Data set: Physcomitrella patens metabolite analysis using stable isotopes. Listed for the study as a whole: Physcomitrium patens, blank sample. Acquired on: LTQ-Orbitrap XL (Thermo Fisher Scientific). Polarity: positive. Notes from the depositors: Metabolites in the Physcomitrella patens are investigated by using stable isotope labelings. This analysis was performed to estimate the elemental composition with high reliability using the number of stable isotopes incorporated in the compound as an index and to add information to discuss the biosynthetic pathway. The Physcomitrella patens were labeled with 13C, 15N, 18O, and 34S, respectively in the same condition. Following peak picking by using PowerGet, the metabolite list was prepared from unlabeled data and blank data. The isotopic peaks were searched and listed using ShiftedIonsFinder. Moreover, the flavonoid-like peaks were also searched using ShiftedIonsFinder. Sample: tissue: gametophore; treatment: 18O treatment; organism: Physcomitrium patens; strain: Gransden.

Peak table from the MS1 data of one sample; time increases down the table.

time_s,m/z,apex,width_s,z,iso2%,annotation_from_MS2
1221,400.124,1.7e6,10,1,-,
1221,402.128,9.2e5,10,1,9,
1228,436.172,2.1e6,9,1,-,
1228,438.176,2.0e6,7,1,29,
1230,390.140,2.0e6,13,1,6,
1230,309.191,1.7e6,11,1,-,
1230,147.138,1.6e6,9,1,-,
1230,311.195,9.5e5,11,1,7,
1234,305.189,5.3e6,9,1,4,
1236,273.217,1.2e7,9,1,1,
1239,332.153,1.3e6,9,1,-,
1241,468.161,2.0e6,7,1,8,
1250,287.233,5.9e7,10,1,1,
1250,518.217,5.6e6,14,1,9,
1251,332.153,1.9e6,8,1,6,
1253,307.202,3.7e6,8,1,1,
1253,410.202,1.3e6,10,1,18,
1253,413.108,1.2e6,12,1,7,
1253,395.097,9.9e5,12,1,-,
1253,340.160,9.7e5,10,1,9,
1255,375.165,2.1e6,9,1,15,
1255,393.176,2.0e6,10,1,16,
1262,461.195,3.6e6,14,1,5,
1264,702.224,1.8e6,10,1,19,
1264,249.061,1.1e6,21,1,10,
1265,392.218,7.6e6,10,1,9,
1265,360.129,3.4e6,12,1,8,
1265,497.114,1.4e6,9,1,18,
1267,429.176,1.3e6,11,1,-,
1267,431.180,1.1e6,11,1,38,
1269,468.161,2.6e6,9,1,8,
1276,384.187,1.1e6,8,1,-,
1284,287.247,1.7e6,9,1,-,
1284,287.212,1.5e6,6,1,-,
1284,287.251,1.5e6,9,1,-,
1284,287.215,1.4e6,13,1,-,
1284,287.257,1.2e6,13,1,-,
1284,287.206,1.1e6,10,1,-,
1284,287.269,9.3e5,9,1,-,
1284,287.260,9.3e5,6,1,-,
1284,287.197,9.1e5,9,1,-,
1285,287.232,4.7e8,11,1,1,
1285,573.459,1.6e7,9,1,6,
1285,859.684,5.4e6,9,1,14,
1285,288.231,3.2e6,13,-,-,
1285,288.241,1.1e6,11,-,-,
1287,287.240,7.3e6,8,1,54,
1291,468.161,1.1e6,8,1,-,
1295,189.127,2.4e6,7,1,-,
1295,455.191,9.6e5,10,1,53,
1297,702.224,2.2e6,18,-,-,
1300,497.114,9.1e6,13,1,16,
1300,591.156,8.0e6,13,1,20,
1300,479.103,6.6e6,13,1,15,
1300,252.087,3.9e6,13,1,2,
1300,685.198,2.9e6,14,1,20,
1300,573.145,2.9e6,13,1,19,
1300,461.093,2.9e6,13,1,14,
1300,1027.293,2.0e6,13,1,36,
1300,933.251,1.9e6,13,1,34,
1300,325.092,1.6e6,14,1,8,
1300,745.167,1.3e6,11,1,26,
1300,538.140,1.2e6,11,1,17,
1300,443.082,1.1e6,13,1,11,
1300,289.071,9.6e5,14,1,6,
1300,839.209,8.8e5,11,1,27,
1304,360.129,7.7e6,18,1,9,
1308,432.678,1.5e6,9,2,-,
1308,431.676,1.4e6,9,2,-,
1308,433.680,1.2e6,9,2,-,
1309,346.212,9.8e6,10,1,2,
1309,288.144,8.9e5,14,1,-,
1314,188.128,1.2e6,10,1,-,
1325,426.198,5.8e6,11,1,20,
1325,623.261,4.1e6,11,1,87,
1325,627.270,2.6e6,11,1,42,
1325,621.257,2.5e6,11,1,-,
1325,817.336,2.0e6,9,1,39,
1325,409.171,1.7e6,15,1,19,
1325,834.362,1.2e6,9,1,43,
1325,231.050,1.1e6,7,-,-,
1327,391.161,5.6e6,9,1,17,
1327,373.150,1.9e6,9,1,16,
1329,364.225,1.9e6,9,1,8,
1329,803.357,1.5e6,9,1,86,
1329,820.384,1.1e6,9,1,82,
1331,147.139,1.3e6,9,1,-,
1336,321.219,6.9e6,9,1,1,
1341,395.193,2.6e7,18,1,-,
1341,377.182,2.1e7,11,1,-,
1341,791.384,2.1e7,11,1,43,
1341,789.379,1.7e7,11,1,-,
1341,397.197,1.6e7,16,1,9,
1341,379.187,1.2e7,11,1,8,
1341,412.220,6.5e6,14,1,-,
1341,414.224,4.0e6,13,1,8,
1341,359.172,2.5e6,11,1,-,
1341,231.051,1.9e6,11,1,7,
1341,1185.571,1.9e6,7,1,79,
1341,361.176,1.2e6,11,1,6,
1341,1183.566,9.5e5,7,1,-,
1341,440.251,8.8e5,13,1,60,
1357,321.219,3.9e6,9,1,-,
1357,393.177,1.7e6,9,1,5,
1360,791.383,1.5e6,9,1,42,
1360,789.379,1.2e6,9,1,-,
1362,183.127,8.9e5,15,1,11,
1368,181.123,1.1e6,15,1,-,
1370,384.187,1.9e6,8,1,8,
1370,367.161,1.6e6,10,1,8,
1374,145.122,1.1e6,13,1,-,
1375,438.234,1.8e6,11,1,9,
1377,393.176,2.0e7,10,1,10,
1377,410.202,8.5e6,9,1,9,
1377,785.344,1.5e6,9,1,-,
1377,375.165,1.0e6,9,1,8,
1382,360.228,4.3e7,8,1,1,
1384,653.271,2.5e6,9,1,82,
1384,657.279,1.5e6,9,1,42,
1385,651.266,1.7e6,9,1,-,
1389,393.175,1.9e7,8,1,9,
1389,376.223,2.9e6,8,1,-,
1389,378.227,1.7e6,8,1,-,
1389,438.233,1.4e6,7,1,7,
1389,145.122,1.2e6,7,1,-,
1390,785.344,1.6e6,8,1,19,
1394,183.186,4.7e7,11,1,1,
1394,401.341,1.3e6,9,1,34,
1396,761.351,1.2e6,9,1,47,
1398,395.191,5.5e6,10,1,-,
1398,397.196,3.8e6,10,1,8,
1398,377.181,2.4e6,10,1,10,
1400,1118.663,1.0e6,11,1,-,
1400,1118.864,8.8e5,13,1,-,
1400,1118.463,8.7e5,13,1,20,
1401,1115.264,5.7e6,9,1,12,
1401,1115.464,5.4e6,9,1,9,
1401,1115.664,5.1e6,9,1,7,
1401,1115.064,4.8e6,9,1,22,
1401,1115.865,4.4e6,11,1,10,
1401,1114.863,3.4e6,9,-,-,
1401,1114.663,2.4e6,11,-,-,
1401,415.160,1.4e6,11,1,-,
1401,1114.463,1.2e6,11,-,-,
1401,321.217,9.5e5,9,1,-,
1407,182.190,2.0e6,6,-,-,
1407,1100.656,1.0e6,10,1,41,
1408,635.271,2.6e7,8,1,106,
1408,639.280,2.2e7,8,1,67,
1408,643.289,3.5e6,8,1,8,
1408,1101.257,1.1e6,10,1,11,
1408,1101.057,1.1e6,10,1,15,
1408,1101.458,1.0e6,10,1,13,
1408,1100.856,9.9e5,11,1,31,
1410,457.207,1.2e6,8,1,51,
1410,318.139,1.0e6,8,2,-,
1410,319.141,9.9e5,8,2,-,
1413,182.190,5.2e7,11,1,1,
1413,653.271,5.6e6,11,1,81,
1413,651.266,3.7e6,11,1,-,
1413,657.279,3.2e6,11,1,41,
1413,399.350,1.1e6,8,1,38,
1416,183.194,6.8e6,11,1,-,
1416,434.196,1.2e6,8,1,-,
1421,207.138,4.5e6,6,1,-,
1421,172.133,2.5e6,8,-,-,
1422,473.202,4.4e6,10,1,86,
1422,225.149,1.4e6,8,1,-,
1422,477.211,1.3e6,10,1,10,
1424,490.229,2.2e6,8,1,94,
1424,209.142,2.1e6,10,1,-,
1424,227.153,1.1e6,10,1,-,
1427,635.271,1.6e7,27,1,108,
1427,639.280,1.3e7,27,1,68,
1427,643.289,2.4e6,27,-,-,
1427,409.207,1.4e6,26,1,-,
1427,391.196,1.3e6,12,1,-,
1427,430.244,1.1e6,8,1,-,
1433,241.204,2.0e6,6,2,-,
1447,388.160,2.0e6,10,1,16,
1449,377.174,9.3e5,8,1,-,
1459,1115.464,2.9e6,12,1,8,
1459,1115.264,2.6e6,12,1,12,
1459,1115.664,2.5e6,12,1,8,
1459,1115.865,2.4e6,12,1,-,
1459,1115.064,2.4e6,12,1,21,
1459,1114.863,1.7e6,12,-,-,
1459,1114.663,1.2e6,12,-,-,
1464,450.187,1.0e7,9,1,46,
1464,454.196,4.0e6,9,1,90,
1464,458.204,3.4e6,9,1,2,
1485,635.271,1.9e7,28,-,-,
1485,638.279,7.1e6,28,-,-,
1488,428.228,1.2e6,9,1,-,
1491,309.108,1.8e6,9,1,-,
1491,311.112,1.2e6,9,1,7,
1494,643.289,3.1e6,26,1,6,
1496,637.275,2.1e7,28,-,-,
1496,639.280,1.5e7,29,1,70,
1496,636.275,6.5e6,28,-,-,
1517,354.155,2.1e6,10,1,3,
1521,356.170,9.0e5,11,1,-,
1526,457.207,6.6e6,15,1,56,
1526,191.143,2.3e6,6,1,-,
1526,322.165,1.9e6,10,1,-,
1528,439.197,1.5e6,10,1,14,
1528,474.234,9.7e5,14,1,45,
1544,653.271,1.1e6,12,1,81,
1552,459.223,2.0e6,9,1,54,
1552,354.155,1.7e6,11,1,5,
1552,476.249,1.0e6,9,1,44,
1552,441.212,9.5e5,9,1,49,
1568,539.249,2.5e6,9,1,55,
1572,394.223,8.9e5,11,1,-,
1576,358.186,9.9e5,8,1,-,
1587,539.249,1.9e6,12,1,58,
1591,541.264,9.3e5,7,1,37,
1596,461.202,9.1e5,9,1,6,
1602,627.280,1.4e6,12,1,34,
1603,623.271,2.1e6,12,1,91,
1617,635.271,1.4e6,61,1,104,
1617,639.280,1.2e6,59,-,-,
1628,207.159,2.3e6,11,1,1,
1628,224.186,1.2e6,11,1,-,
1628,252.217,8.6e5,11,1,-,
1682,274.165,4.5e6,11,1,2,
1711,442.228,1.9e7,11,1,13,
1711,369.139,2.9e6,11,1,11,
1711,247.045,1.2e6,11,1,8,
1711,317.123,1.2e6,11,1,10,
1711,470.260,9.3e5,11,1,12,
1711,333.118,8.7e5,11,1,10,
1713,849.396,6.0e6,11,1,30,
1713,351.128,3.5e6,11,1,11,
1713,249.060,3.1e6,11,1,10,
1713,866.423,3.0e6,11,1,30,
1713,425.202,2.1e6,11,1,11,
1713,673.255,1.3e6,11,1,25,
1713,231.050,1.2e6,11,1,7,
1713,177.149,1.2e6,8,1,3,
1742,539.249,4.5e6,11,1,83,
1742,543.257,1.8e6,11,1,11,
1744,271.242,3.3e6,9,1,2,
1746,320.170,1.5e6,9,1,2,
1767,171.149,5.1e6,11,1,1,
1782,539.249,1.8e6,10,1,98,
1782,264.232,1.2e6,8,1,-,
1790,207.102,1.7e6,13,1,-,
1803,271.242,3.5e6,11,1,2,
1807,571.087,2.3e6,13,1,35,
1816,334.186,7.0e6,10,1,2,
1816,207.102,1.7e6,10,1,1,
1816,189.091,1.5e6,10,1,-,
1816,225.112,1.1e6,12,1,-,
1837,571.087,1.7e6,15,1,37,
1846,573.102,1.6e6,19,1,35,
1887,348.202,8.6e5,9,1,-,
1896,244.191,2.0e6,11,1,1,
1918,287.237,1.2e6,11,1,-,
1977,362.217,9.2e5,14,1,1,
1989,288.253,1.9e6,9,1,-,
2039,1151.642,1.9e6,13,3,-,
2071,228.269,1.6e6,13,1,-,
2091,187.126,2.8e6,10,1,4,
2101,318.300,2.3e6,9,1,12,
2138,228.196,3.6e6,21,1,1,
2142,199.180,8.6e6,14,1,1,
2156,199.133,1.3e6,12,1,19,
2193,1098.336,1.5e6,15,2,-,
2193,1098.085,1.0e6,15,2,-,
2222,387.180,1.1e7,12,1,2,
2222,404.207,4.2e6,14,1,2,
2222,790.380,3.6e6,14,1,12,
2222,432.238,1.6e6,19,1,3,
2222,489.227,1.4e6,10,1,6,
2232,294.264,1.0e6,21,1,1,
2234,249.206,4.8e6,21,1,1,
2234,266.233,1.4e6,18,1,1,
2263,219.187,1.1e6,15,1,-,
2284,225.196,1.5e7,13,1,1,
2284,449.385,3.9e6,9,1,3,
2285,601.414,3.2e6,17,1,81,
2285,599.409,2.7e6,17,1,-,
2285,605.423,1.2e6,19,1,31,
2313,1133.678,1.6e6,24,3,-,
2353,1160.636,9.1e5,21,2,-,
2370,471.296,1.9e6,11,1,12,
2386,520.340,4.2e6,11,1,6,
2392,544.340,2.1e6,11,1,8,
2401,502.294,1.1e6,12,1,6,
2421,215.158,4.0e6,7,1,5,
2423,544.341,2.3e6,13,1,7,
2427,520.341,9.9e5,15,1,6,
2443,599.411,5.8e6,13,1,80,
2443,603.420,3.1e6,13,1,22,
2453,284.332,1.1e6,12,1,-,
2470,271.243,5.8e6,13,1,2,
2483,1130.020,8.9e5,48,-,-,
2492,599.412,1.2e6,16,1,75,
2501,440.411,1.6e6,11,1,4,
2505,454.294,2.8e6,14,1,5,
2520,326.379,1.1e6,9,1,-,
2531,641.515,8.8e5,460,-,-,
2539,496.341,1.2e7,12,1,7,
2539,583.416,9.7e6,13,1,77,
2539,587.425,4.6e6,15,1,15,
2568,522.357,1.2e6,13,1,6,C26H53NO7P+
2630,791.524,1.6e6,27,1,8,
2630,790.525,1.3e6,32,-,-,
2646,468.443,1.9e6,11,1,4,
2655,201.205,2.4e6,12,1,-,
2658,200.201,2.2e7,12,1,1,
2727,594.378,2.3e6,19,1,8,
2739,679.471,3.2e6,29,1,5,
2739,678.472,2.4e6,38,-,-,
2756,440.360,1.0e6,13,1,1,
2756,529.390,8.9e5,11,1,7,
2756,691.444,8.5e5,11,1,15,
2770,396.333,1.1e6,12,1,-,
2783,807.551,1.2e6,39,-,-,
2783,808.554,1.1e6,39,-,-,
2783,806.548,1.1e6,39,-,-,
2783,809.558,9.6e5,39,1,51,
2783,805.544,9.0e5,39,-,-,
2811,853.540,1.1e6,28,1,12,
2815,852.541,9.0e5,30,-,-,
2817,666.436,1.1e6,12,1,11,
2834,273.259,8.5e5,34,1,3,
2836,339.346,2.0e6,62,-,-,
2847,338.343,8.7e6,62,-,-,
2870,554.436,2.1e6,72,-,-,
2870,553.433,2.0e6,72,-,-,
2870,555.440,1.9e6,70,-,-,
2870,552.430,1.6e6,72,-,-,
2870,556.443,1.5e6,72,-,-,
2870,551.427,1.5e6,72,-,-,
2870,557.447,1.1e6,72,-,-,
2927,601.426,4.4e6,51,1,-,
2933,284.296,1.8e6,30,1,2,
2950,684.425,1.2e6,15,1,13,
2964,226.160,2.4e6,14,1,1,
2978,228.233,5.4e6,14,1,1,
2980,838.525,9.0e5,18,1,34,
2996,601.426,4.4e6,31,1,11,
2996,763.491,1.4e6,28,1,10,
3002,409.275,8.5e5,17,1,-,
3006,599.411,1.3e6,69,1,-,
3026,274.160,2.0e6,11,1,2,
3030,585.453,1.5e6,31,1,8,
3048,726.473,1.1e6,28,1,14,
3107,280.267,1.1e6,15,1,2,
3122,375.273,9.9e5,15,1,4,
3124,526.438,8.8e5,44,1,4,
3134,482.411,1.4e6,17,1,3,
3144,438.384,9.2e5,44,-,-,
3166,391.288,9.6e5,22,1,7,
3183,394.357,9.3e5,45,1,2,
3213,429.369,9.0e5,37,1,5,
3258,583.412,4.2e6,27,1,-,
3264,599.406,5.3e6,36,1,101,
3264,603.416,4.2e6,18,1,44,
3264,496.419,8.8e5,21,1,-,
3270,452.393,1.2e6,18,1,3,
3274,282.221,1.0e7,15,1,2,
3310,599.419,1.1e6,19,1,99,
3319,282.284,2.5e6,17,1,2,
3382,593.285,3.3e6,16,1,51,
3411,748.488,1.9e6,9,1,30,
3411,650.449,1.3e6,6,1,8,
